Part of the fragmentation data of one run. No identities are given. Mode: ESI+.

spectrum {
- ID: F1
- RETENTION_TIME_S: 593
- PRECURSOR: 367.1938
m/e	relative abundance
367.1926	1.000
365.1969	0.099
173.1360	0.079
308.1873	0.066
152.0135	0.062
295.1916	0.062
237.0781	0.059
119.0723	0.057
185.0463	0.057
141.0390	0.056
208.1007	0.056
261.1581	0.056
300.1961	0.056
123.0440	0.053
149.1339	0.053
191.1816	0.053
223.0837	0.053
250.2209	0.053
253.1268	0.053
287.3448	0.053
197.0439	0.051
137.8283	0.050
186.0449	0.050
271.1680	0.050
329.2469	0.050
205.1565	0.049
287.2469	0.049
109.0626	0.047
147.1165	0.047
201.1243	0.047
218.8729	0.047
165.0521	0.046
237.1070	0.046
291.2260	0.046
175.1492	0.044
275.1230	0.044
}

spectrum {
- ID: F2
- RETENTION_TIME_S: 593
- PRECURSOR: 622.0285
m/e	relative abundance
622.0284	1.000
184.0748	0.193
367.1997	0.148
165.0897	0.100
477.9896	0.096
125.0034	0.082
603.4277	0.064
360.1466	0.051
227.9280	0.051
140.0653	0.045
299.2682	0.045
539.9724	0.045
171.0637	0.042
540.0122	0.042
268.9255	0.041
458.7483	0.039
619.3609	0.038
620.4244	0.036
130.0522	0.035
374.9497	0.035
620.4731	0.035
185.0742	0.033
295.6792	0.033
166.9956	0.031
183.9893	0.031
373.9398	0.031
608.5444	0.031
258.0360	0.031
211.0887	0.030
243.9444	0.030
239.0439	0.029
253.0575	0.029
287.8177	0.029
351.9655	0.029
415.9606	0.029
558.0087	0.029
}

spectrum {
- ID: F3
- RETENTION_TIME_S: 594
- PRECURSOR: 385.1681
m/e	relative abundance
383.2540	1.000
189.0057	0.390
155.0016	0.233
191.0004	0.207
156.9977	0.195
165.0207	0.188
168.9788	0.188
277.0737	0.183
129.0719	0.181
249.0421	0.176
174.9900	0.161
209.0053	0.154
383.3136	0.154
227.0343	0.152
221.0048	0.150
192.1172	0.143
197.0770	0.143
276.0720	0.140
231.0677	0.128
193.0485	0.126
383.1684	0.124
292.0974	0.121
271.0950	0.119
233.1668	0.114
349.3135	0.114
217.0237	0.112
139.0048	0.107
140.9829	0.107
182.9621	0.104
137.0490	0.100
211.0707	0.100
225.0464	0.100
253.0999	0.100
327.2766	0.100
144.0848	0.097
163.0138	0.097
}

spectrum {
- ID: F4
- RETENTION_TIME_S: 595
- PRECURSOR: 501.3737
m/e	relative abundance
501.3756	1.000
121.1012	0.097
135.1175	0.080
498.3332	0.057
283.1760	0.045
312.7852	0.044
243.2103	0.041
183.1208	0.040
86.0944	0.038
279.2384	0.038
291.2265	0.038
426.0132	0.038
175.1311	0.037
261.2174	0.037
460.1330	0.037
247.9075	0.036
342.2470	0.035
133.0851	0.034
243.0503	0.034
121.0621	0.033
134.0858	0.033
169.0871	0.033
189.9085	0.033
223.0842	0.033
254.2581	0.033
432.3127	0.032
331.2185	0.031
345.2560	0.031
136.0877	0.030
167.0293	0.030
371.2947	0.030
421.3674	0.030
435.3824	0.030
440.3617	0.030
446.2472	0.030
243.0038	0.029
}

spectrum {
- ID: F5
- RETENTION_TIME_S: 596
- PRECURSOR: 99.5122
m/e	relative abundance
97.0095	1.000
88.0039	0.635
78.9986	0.135
88.9959	0.114
98.0070	0.078
97.9536	0.076
97.0432	0.035
}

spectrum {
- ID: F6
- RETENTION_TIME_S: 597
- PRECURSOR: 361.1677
m/e	relative abundance
361.1654	1.000
229.0380	0.631
189.0037	0.583
251.0609	0.500
223.0314	0.460
199.0181	0.447
241.0351	0.438
235.0915	0.434
201.0072	0.421
205.0147	0.408
164.9966	0.382
227.0248	0.377
263.0550	0.346
142.9793	0.324
165.0256	0.320
225.0422	0.316
203.0187	0.312
143.0009	0.307
185.0036	0.307
184.9856	0.303
359.1460	0.303
267.0504	0.298
237.0389	0.294
281.0830	0.290
291.0877	0.285
154.9682	0.281
205.9842	0.263
167.0113	0.254
191.0313	0.254
179.0090	0.250
174.9909	0.232
265.0500	0.232
359.2556	0.228
155.0175	0.224
163.0047	0.224
231.0272	0.224
}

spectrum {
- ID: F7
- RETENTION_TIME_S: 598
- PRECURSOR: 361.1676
m/e	relative abundance
361.1666	1.000
189.0040	0.462
229.0347	0.399
140.9855	0.377
211.0266	0.295
191.0018	0.254
249.0420	0.238
155.0019	0.215
263.0583	0.190
131.0012	0.183
185.0078	0.183
165.0191	0.177
201.0048	0.162
223.0242	0.159
116.9849	0.151
167.0041	0.151
198.9964	0.143
170.9995	0.142
183.0334	0.137
169.0199	0.135
209.0086	0.135
182.9972	0.130
110.9733	0.129
265.0752	0.129
187.0068	0.126
181.0269	0.121
227.0254	0.121
208.0689	0.113
155.9884	0.111
175.1089	0.110
203.0048	0.105
148.9894	0.102
152.9995	0.101
150.9796	0.099
231.0245	0.099
151.0004	0.096
}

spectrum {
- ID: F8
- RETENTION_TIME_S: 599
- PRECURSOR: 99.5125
m/e	relative abundance
97.0096	1.000
88.0044	0.589
98.0025	0.416
78.9971	0.175
83.9980	0.097
96.0077	0.097
79.9956	0.079
}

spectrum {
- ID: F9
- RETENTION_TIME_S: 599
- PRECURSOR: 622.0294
m/e	relative abundance
622.0304	1.000
184.0737	0.122
540.0070	0.114
618.5302	0.083
455.9895	0.065
267.9428	0.062
246.9235	0.060
600.5433	0.058
203.9880	0.050
619.4493	0.047
289.9464	0.046
343.1953	0.044
287.9442	0.043
137.0603	0.042
619.5377	0.042
475.9915	0.040
225.9290	0.037
321.2483	0.037
329.2603	0.037
413.9726	0.035
287.2431	0.034
113.0603	0.034
118.9203	0.033
226.9140	0.032
146.9952	0.031
167.0774	0.030
227.1237	0.030
340.1853	0.030
361.2090	0.030
538.0247	0.030
118.0751	0.030
187.1113	0.029
355.1704	0.028
385.1972	0.028
97.0991	0.028
150.0988	0.028
}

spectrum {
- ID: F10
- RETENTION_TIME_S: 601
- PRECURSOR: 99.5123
m/e	relative abundance
88.0039	1.000
97.0098	0.738
98.0045	0.156
96.9920	0.106
97.9519	0.070
}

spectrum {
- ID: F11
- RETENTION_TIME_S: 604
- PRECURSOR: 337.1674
m/e	relative abundance
337.1672	1.000
189.0052	0.226
225.0447	0.134
203.0215	0.128
239.0582	0.126
199.0024	0.123
170.9949	0.119
174.9900	0.117
211.0272	0.097
335.1534	0.093
185.0093	0.091
131.0002	0.079
184.9866	0.078
201.0063	0.067
140.9890	0.064
191.0030	0.063
167.0351	0.061
157.0172	0.061
199.0257	0.055
167.0025	0.055
153.0199	0.050
176.9852	0.049
165.0204	0.048
253.0762	0.047
213.0418	0.045
182.9940	0.043
171.0318	0.043
183.0238	0.040
142.9787	0.040
223.0976	0.040
233.0825	0.039
229.0339	0.037
122.9756	0.037
209.0078	0.036
124.9889	0.036
195.0661	0.036
}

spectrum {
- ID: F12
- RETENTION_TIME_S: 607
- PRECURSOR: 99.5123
m/e	relative abundance
88.0043	1.000
97.0094	0.751
98.0062	0.497
89.0009	0.072
}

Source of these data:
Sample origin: Homo sapiens
Acquired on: maXis 4G
Preparation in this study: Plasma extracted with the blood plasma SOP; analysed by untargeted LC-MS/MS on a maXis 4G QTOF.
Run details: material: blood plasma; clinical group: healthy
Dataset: Nobel twin study blood plasma
Accession: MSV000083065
